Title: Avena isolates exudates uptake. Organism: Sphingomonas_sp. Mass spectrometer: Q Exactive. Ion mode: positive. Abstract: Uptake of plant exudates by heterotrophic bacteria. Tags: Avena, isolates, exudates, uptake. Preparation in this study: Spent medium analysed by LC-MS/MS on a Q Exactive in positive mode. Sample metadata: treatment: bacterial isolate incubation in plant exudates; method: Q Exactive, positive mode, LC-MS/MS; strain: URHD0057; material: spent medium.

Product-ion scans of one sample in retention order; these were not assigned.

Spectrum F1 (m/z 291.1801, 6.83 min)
153.1280 100
215.1650 72
171.1386 65
69.0709 22
103.0399 17
135.1177 14
125.1330 12
83.0864 7
245.1765 6
111.1177 6
154.1317 6
95.0865 5
238.2368 4
260.1942 4
64.0521 3
97.0657 3
120.0657 3
91.9724 3

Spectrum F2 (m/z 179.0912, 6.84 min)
147.0446 100
103.0398 87
55.0190 78
119.0499 48
105.0344 10
88.0224 7
148.0491 4
123.0449 2
57.0346 2
148.0386 2
137.0603 2
163.0636 2
120.0539 2
104.0431 2
59.0503 2
133.0652 2
161.0605 2
119.0859 1

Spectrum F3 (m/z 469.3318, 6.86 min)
469.3332 100
205.1596 20
451.3225 18
223.1698 17
231.1390 12
187.1491 10
423.3251 6
213.1280 6
433.3105 6
175.1493 5
159.1176 4
185.1335 4
147.1177 4
231.1757 3
203.1443 3
227.1448 3
133.1021 3
95.0867 2
173.1340 2
145.1016 2
109.1021 2
121.1021 2
119.0863 2
281.1913 1
177.1650 1
307.1298 1
163.1485 1
197.1331 1

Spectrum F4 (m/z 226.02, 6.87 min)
226.0177 100
60.0455 97
90.0559 7
107.0500 3
190.0866 3
160.9880 3
208.0975 2
147.0451 2
163.0971 2
56.0507 2
101.9508 2
180.0124 1

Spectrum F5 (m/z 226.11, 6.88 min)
60.0455 100
226.1078 24
90.0559 6
107.0498 3
190.0873 3
147.0451 2
208.0979 2
208.0069 2
72.0454 2
160.9878 2
151.1124 2
56.0505 1
180.0122 1
59.0503 1

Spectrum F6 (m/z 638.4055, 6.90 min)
152.0712 100
134.0606 74
638.4075 36
151.0635 8
153.0749 3
223.1701 3
135.0641 3
205.1597 2
469.3322 2
187.1496 1
423.3278 1
451.3217 1
231.1385 1

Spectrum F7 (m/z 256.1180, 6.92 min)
60.0455 100
256.1187 27
90.0559 12
137.0603 4
177.0551 3
238.1081 2
72.0456 1
220.0978 1
61.0489 1
56.0506 1

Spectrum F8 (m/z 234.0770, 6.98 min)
144.9936 100
234.0777 69
112.0740 30
107.9675 6
82.9901 2
74.0909 2

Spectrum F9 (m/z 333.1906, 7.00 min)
151.1123 100
169.1230 39
109.1020 17
103.0397 17
99.0449 9
333.1908 7
133.1019 7
113.0606 6
123.1175 3
107.0863 3
315.1812 3
152.1158 3
165.0773 2
147.0658 2
163.1118 2
188.2344 2
212.8484 2
69.9774 2
213.1489 2
298.6774 1

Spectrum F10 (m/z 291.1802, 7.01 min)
153.1280 100
171.1386 64
215.1653 37
111.1176 22
69.0710 16
135.1174 10
103.0398 10
81.0709 8
95.0864 7
245.1754 7
154.1313 7
97.0657 4
125.1333 3
151.1122 3
83.0866 3
169.1234 3
93.0708 3
57.0711 3
109.1022 3
99.0811 2
111.0813 2
59.0500 2
115.0752 2
247.1440 2
209.8569 2
209.0934 2
58.0621 2
103.0810 2

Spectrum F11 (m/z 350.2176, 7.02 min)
151.1123 100
169.1231 33
333.1921 16
109.1019 16
103.0397 11
99.0449 8
287.1860 5
133.1018 4
152.1164 3
315.1794 3
113.0602 3
123.1175 3
107.0863 3
163.1118 3
147.0656 2
87.0454 2
59.0617 2
69.9705 2
79.1066 2
73.0289 2

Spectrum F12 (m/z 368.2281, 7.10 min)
275.1861 100
305.1964 62
103.0399 51
143.1074 28
169.1232 25
287.1865 20
333.1912 18
351.2029 17
276.1890 13
125.0965 12
103.0761 12
133.0860 11
191.0918 7
147.1025 6
306.1995 5
59.0503 5
147.0660 5
97.1023 4
187.1329 4
83.0867 4
81.0998 4
280.3341 3
269.2764 3
193.0866 3
126.8550 3
134.9501 3

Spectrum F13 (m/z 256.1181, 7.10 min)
60.0455 100
256.1186 23
90.0558 11
177.0552 3
137.0602 3
238.1088 2
72.0455 2
56.0506 1
61.0489 1
221.0824 1
220.0976 1
191.0708 1

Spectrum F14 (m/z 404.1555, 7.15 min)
193.0866 100
211.0970 72
91.0552 48
137.0602 9
234.0779 6
369.1191 6
75.0449 6
141.0186 5
229.2329 4
72.0200 4
77.9200 3
56.9351 3

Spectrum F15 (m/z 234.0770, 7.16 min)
144.9935 100
234.0777 72
112.0740 27
199.9477 3
95.0689 3

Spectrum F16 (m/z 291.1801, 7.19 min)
153.1280 100
171.1384 73
215.1649 46
69.0708 15
111.1174 15
245.1754 14
135.1176 8
103.0395 7
109.1017 6
95.0862 6
97.0655 5
268.0538 4
100.0858 4
106.1450 4
281.1245 3
89.0607 3
57.0708 3

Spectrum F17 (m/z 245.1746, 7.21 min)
153.1280 100
111.1174 49
69.0709 48
151.1122 20
97.0656 18
95.0864 17
135.1177 17
81.0708 15
215.1647 14
109.1018 14
107.0860 13
171.1384 12
139.1129 11
59.0501 7
203.0331 6
245.1754 6
154.1312 6
93.0705 6
169.1226 5
83.0865 5
125.1332 5
97.1022 5
57.0710 4
123.1177 4
101.0612 4
171.9326 3
183.1366 3
111.0818 3

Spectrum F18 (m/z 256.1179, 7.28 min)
60.0455 100
256.1189 24
90.0559 11
177.0560 4
137.0603 3
61.0490 2
238.1090 2

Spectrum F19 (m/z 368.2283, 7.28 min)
103.0398 100
275.1865 94
305.1966 68
169.1229 34
333.1908 27
351.1998 20
191.0920 20
143.1074 19
287.1863 19
91.0551 18
133.0863 9
97.1023 9
87.0450 8
231.1596 8
147.0659 7
368.2289 7
89.0606 7
163.0973 7
147.1022 6
193.0867 6
59.0502 6
103.0759 6
276.1894 6
137.0607 5
208.2599 5
141.0187 5
103.9828 5
83.0865 4

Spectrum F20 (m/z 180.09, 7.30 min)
180.0887 100
116.9866 36
98.9763 32
134.9971 26
158.0130 4
153.0079 2
140.0021 2
83.1171 1
160.8501 1
159.1785 1
96.0953 1
64.8893 1

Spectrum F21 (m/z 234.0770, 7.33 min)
144.9936 100
234.0776 60
112.0740 32
62.9829 4
88.0226 3
206.0939 3
212.8292 3
178.9988 2

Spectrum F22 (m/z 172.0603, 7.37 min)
126.0556 100
172.0611 66
128.0349 54
154.0504 30
89.0719 27
72.0455 17
82.0297 16
100.0401 13
84.0453 12
98.0609 12
82.0661 10
144.0663 9
69.0710 6
154.0869 5
125.1079 5
83.0865 4
111.1176 4
100.0765 4
153.1282 4
110.0609 3
130.0871 3
127.0588 2
126.0919 2
128.0714 2
55.0190 2
129.0382 2
55.0554 2
135.1169 1

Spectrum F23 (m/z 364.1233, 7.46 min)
364.1240 100
202.0708 74
203.0735 2
270.1305 1
74.0615 1
133.0451 1

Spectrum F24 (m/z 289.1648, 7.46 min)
103.0397 100
151.1123 79
169.1231 63
147.0657 21
109.1021 21
289.1646 12
99.0449 11
143.1074 9
123.1171 9
125.0966 8
97.1020 7
80.9162 5
133.1019 5
56.0266 4
69.0707 4

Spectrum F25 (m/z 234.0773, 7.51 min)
144.9936 100
234.0782 75
112.0742 27
88.0225 2
229.7430 2

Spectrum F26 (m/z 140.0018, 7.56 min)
116.9866 100
98.9762 96
134.9971 83
111.0818 18
56.9659 10
71.9529 5
74.0975 2
136.0002 1

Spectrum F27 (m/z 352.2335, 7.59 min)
234.0779 100
352.2345 39
231.1598 22
289.1648 10
261.1706 10
103.0398 9
307.1764 7
290.3234 6
279.1813 6
217.2241 6
144.9929 6
67.9996 6
152.1461 5
169.1227 5
222.2214 5

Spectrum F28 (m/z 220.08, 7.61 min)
220.0782 100
212.8445 1
85.0293 1
84.9971 1
161.1327 1
163.1906 1
75.0744 1

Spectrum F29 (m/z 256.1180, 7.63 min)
60.0455 100
256.1190 23
90.0558 10
232.0722 2
142.0483 2
250.0838 2
197.0573 2
166.0718 2
50.0430 1

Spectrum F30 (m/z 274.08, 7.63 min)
232.0719 100
250.0824 71
274.0826 41
234.0789 37
56.9659 10
214.0615 7
203.0334 6
83.9004 4
95.9125 4
70.9028 4
64.9518 3
